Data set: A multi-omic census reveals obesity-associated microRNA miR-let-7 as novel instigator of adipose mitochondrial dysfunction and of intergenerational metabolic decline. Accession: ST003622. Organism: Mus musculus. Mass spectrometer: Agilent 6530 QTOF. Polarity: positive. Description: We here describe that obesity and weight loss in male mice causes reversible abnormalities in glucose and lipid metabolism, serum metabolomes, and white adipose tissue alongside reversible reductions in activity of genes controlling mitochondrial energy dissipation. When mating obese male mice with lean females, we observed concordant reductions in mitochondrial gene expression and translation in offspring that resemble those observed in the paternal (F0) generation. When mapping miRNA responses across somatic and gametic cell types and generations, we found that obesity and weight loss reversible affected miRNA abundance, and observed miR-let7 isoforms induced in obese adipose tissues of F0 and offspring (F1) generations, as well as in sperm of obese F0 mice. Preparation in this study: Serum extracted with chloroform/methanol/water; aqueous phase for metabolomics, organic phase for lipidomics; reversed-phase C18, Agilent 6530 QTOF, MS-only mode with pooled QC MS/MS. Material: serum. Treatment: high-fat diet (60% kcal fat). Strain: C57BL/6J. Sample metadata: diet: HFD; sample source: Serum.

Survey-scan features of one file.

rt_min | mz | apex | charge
3.90 | 207.984 | 8.1e2 | -
3.90 | 64.082 | 7.4e2 | -
3.90 | 473.175 | 7.3e2 | -
3.90 | 181.989 | 7.2e2 | -
3.91 | 149.988 | 9.7e2 | -
3.91 | 577.802 | 9.1e2 | -
3.91 | 109.075 | 7.5e2 | -
3.92 | 421.113 | 1.9e3 | -
3.92 | 136.049 | 2.5e3 | -
3.92 | 156.044 | 1.1e3 | -
3.92 | 263.076 | 7.2e2 | -
3.93 | 445.120 | 3.8e3 | -
3.93 | 146.117 | 2.6e3 | -
3.93 | 106.085 | 1.8e3 | -
3.93 | 461.086 | 1.7e3 | 1
3.93 | 1041.430 | 1.4e3 | -
3.93 | 400.254 | 1.6e3 | -
3.93 | 154.968 | 1.2e3 | -
3.93 | 156.041 | 1.1e3 | -
3.93 | 467.106 | 9.2e2 | -
3.93 | 184.984 | 7.9e2 | -
3.94 | 316.138 | 3.5e3 | -
3.94 | 110.014 | 1.5e3 | -
3.94 | 68.994 | 1.3e3 | -
3.94 | 159.001 | 1.0e3 | -
3.94 | 149.986 | 9.3e2 | -
3.94 | 130.047 | 8.2e2 | -
3.94 | 322.133 | 8.2e2 | -
3.94 | 324.164 | 4.2e3 | -
3.94 | 384.222 | 3.0e3 | -
3.94 | 406.207 | 1.7e3 | -
3.94 | 229.154 | 1.3e3 | -
3.94 | 145.049 | 1.3e3 | -
3.94 | 151.036 | 1.1e3 | -
3.95 | 288.189 | 3.6e3 | 1
3.95 | 235.118 | 1.8e3 | -
3.95 | 231.170 | 3.2e3 | -
3.95 | 318.151 | 2.3e3 | -
3.95 | 349.140 | 1.7e3 | -
3.95 | 298.100 | 1.6e3 | -
3.95 | 115.085 | 8.4e2 | -
3.95 | 128.071 | 8.1e2 | -
3.95 | 183.098 | 7.4e2 | -
3.95 | 640.289 | 6.9e2 | -
3.96 | 421.146 | 3.8e3 | -
3.96 | 443.128 | 1.9e3 | -
3.96 | 389.135 | 1.1e3 | -
3.96 | 142.965 | 9.5e2 | -
3.96 | 194.121 | 9.2e2 | -
3.96 | 243.083 | 8.1e2 | -
3.96 | 159.970 | 7.5e2 | -
3.97 | 145.047 | 1.5e3 | -
3.97 | 196.118 | 9.0e2 | -
3.97 | 59.061 | 8.3e2 | -
3.98 | 177.112 | 1.5e3 | -
3.98 | 195.122 | 1.5e3 | -
3.98 | 828.253 | 8.6e2 | -
3.98 | 116.070 | 7.8e2 | -
3.98 | 133.086 | 4.2e3 | -
3.98 | 323.102 | 2.4e3 | -
3.98 | 89.060 | 2.4e3 | -
3.98 | 284.206 | 1.8e3 | -
3.98 | 406.205 | 1.5e3 | -
3.98 | 412.549 | 8.9e2 | -
3.98 | 151.094 | 7.3e2 | -
3.99 | 407.177 | 2.0e3 | -
3.99 | 83.061 | 1.7e3 | -
3.99 | 223.990 | 1.2e3 | -
3.99 | 131.929 | 8.7e2 | -
3.99 | 303.136 | 8.2e2 | -
3.99 | 223.115 | 3.2e3 | -
3.99 | 321.151 | 2.7e3 | -
3.99 | 413.142 | 2.5e3 | -
3.99 | 539.182 | 1.3e3 | -
3.99 | 710.217 | 1.1e3 | -
3.99 | 710.074 | 9.1e2 | -
4.00 | 585.795 | 3.3e3 | 2
4.00 | 129.055 | 2.0e3 | -
4.00 | 316.195 | 1.6e3 | -
4.00 | 242.011 | 1.5e3 | -
4.00 | 924.017 | 1.3e3 | -
4.00 | 210.076 | 8.3e2 | -
4.00 | 109.077 | 8.1e2 | -
4.01 | 527.590 | 3.8e3 | 3
4.01 | 151.035 | 8.0e2 | -
4.01 | 790.883 | 2.7e3 | 2
4.01 | 313.068 | 2.0e3 | -
4.01 | 786.165 | 1.5e3 | -
4.01 | 116.064 | 9.2e2 | -
4.02 | 142.065 | 4.3e3 | -
4.02 | 667.196 | 4.1e3 | -
4.02 | 463.108 | 3.4e3 | -
4.02 | 740.357 | 3.1e3 | 1
4.02 | 305.022 | 2.7e3 | -
4.02 | 493.908 | 2.1e3 | 3
4.02 | 841.325 | 2.0e3 | -
4.02 | 140.067 | 1.9e3 | -
4.02 | 651.223 | 1.6e3 | -
4.02 | 637.233 | 1.1e3 | -
4.02 | 655.290 | 1.0e3 | -
4.02 | 990.938 | 8.9e2 | 2
4.02 | 441.230 | 8.5e2 | -
4.02 | 530.180 | 7.5e2 | -
4.02 | 1007.404 | 7.0e2 | -
4.03 | 443.238 | 4.0e3 | -
4.03 | 117.060 | 3.7e3 | -
4.03 | 160.092 | 3.6e3 | -
4.03 | 943.996 | 1.2e3 | -
4.03 | 981.941 | 8.2e2 | -
4.03 | 918.395 | 3.3e3 | 2
4.03 | 1012.947 | 1.5e3 | 1
4.04 | 917.894 | 3.8e3 | 2
4.04 | 428.248 | 1.4e3 | -
4.04 | 449.964 | 3.7e3 | 2
4.04 | 661.324 | 1.8e3 | 1
4.04 | 284.136 | 1.3e3 | -
4.04 | 923.378 | 1.2e3 | 1
4.04 | 936.874 | 1.1e3 | 2
4.04 | 593.954 | 8.7e2 | -
4.05 | 612.266 | 3.6e3 | 3
4.05 | 455.956 | 2.8e3 | -
4.05 | 459.450 | 2.3e3 | 2
4.05 | 459.699 | 1.9e3 | -
4.05 | 844.313 | 1.8e3 | -
4.05 | 925.378 | 1.3e3 | -
4.05 | 617.255 | 1.2e3 | -
4.05 | 929.396 | 9.1e2 | -
4.05 | 924.881 | 7.0e2 | -
4.05 | 456.204 | 3.6e3 | -
4.05 | 920.901 | 1.8e3 | 2
4.05 | 593.611 | 1.1e3 | -
4.05 | 866.293 | 1.1e3 | -
4.05 | 463.190 | 1.0e3 | -
4.05 | 615.931 | 7.3e2 | -
4.06 | 121.140 | 3.5e3 | -
4.06 | 455.952 | 2.9e3 | -
4.06 | 195.118 | 1.1e3 | -
4.06 | 847.370 | 9.3e2 | -
4.06 | 458.257 | 4.0e3 | 2
4.06 | 202.065 | 1.8e3 | -
4.06 | 349.150 | 1.3e3 | -
4.06 | 509.138 | 8.9e2 | -
4.07 | 487.157 | 3.7e3 | 1
4.07 | 230.061 | 2.0e3 | -
4.07 | 459.705 | 1.3e3 | -
4.07 | 100.156 | 1.2e3 | -
4.07 | 561.225 | 6.9e2 | -
4.08 | 283.128 | 2.1e3 | -
4.08 | 360.163 | 1.3e3 | -
4.08 | 613.268 | 1.0e3 | -
4.08 | 943.986 | 9.7e2 | -
4.08 | 113.963 | 7.2e2 | -
4.08 | 859.885 | 7.2e2 | -
4.08 | 194.119 | 7.0e2 | -
4.08 | 687.414 | 3.9e3 | -
4.08 | 363.025 | 2.1e3 | -
4.08 | 385.219 | 1.4e3 | -
4.08 | 178.123 | 1.0e3 | -
4.09 | 341.043 | 3.3e3 | -
4.09 | 357.241 | 1.6e3 | -
4.09 | 601.869 | 1.1e3 | -
4.09 | 922.791 | 8.4e2 | -
4.09 | 916.283 | 3.8e3 | 2
4.09 | 566.904 | 3.4e3 | -
4.09 | 908.296 | 2.3e3 | 2
4.09 | 601.541 | 2.1e3 | -
4.09 | 911.310 | 1.9e3 | 2
4.09 | 183.099 | 1.4e3 | -
4.09 | 991.856 | 1.2e3 | 2
4.09 | 460.276 | 9.4e2 | -
4.10 | 478.277 | 2.8e3 | -
4.10 | 143.105 | 2.8e3 | -
4.10 | 605.865 | 2.0e3 | 3
4.10 | 891.322 | 1.6e3 | -
4.10 | 167.011 | 1.3e3 | -
4.10 | 606.544 | 1.2e3 | -
4.10 | 927.274 | 1.0e3 | -
4.10 | 919.290 | 9.2e2 | -
4.10 | 365.176 | 8.6e2 | -
4.10 | 533.175 | 4.1e3 | -
4.10 | 912.298 | 1.3e3 | 2
4.10 | 854.305 | 7.1e2 | -
4.11 | 512.246 | 3.6e3 | 1
4.11 | 177.112 | 9.8e2 | -
4.11 | 555.157 | 8.5e2 | -
4.11 | 952.487 | 3.3e3 | 1
4.11 | 89.060 | 1.3e3 | -
4.11 | 372.186 | 7.7e2 | -
4.12 | 133.087 | 1.7e3 | -
4.12 | 90.507 | 9.2e2 | -
4.12 | 111.043 | 8.3e2 | -
4.13 | 244.082 | 3.0e3 | -
4.13 | 222.100 | 2.7e3 | -
4.13 | 195.125 | 9.2e2 | -
4.13 | 195.997 | 8.6e2 | -
4.13 | 273.096 | 2.1e3 | -
4.13 | 420.238 | 1.9e3 | 2
4.13 | 150.091 | 1.1e3 | -
4.13 | 145.047 | 1.0e3 | -
4.13 | 129.058 | 1.0e3 | -
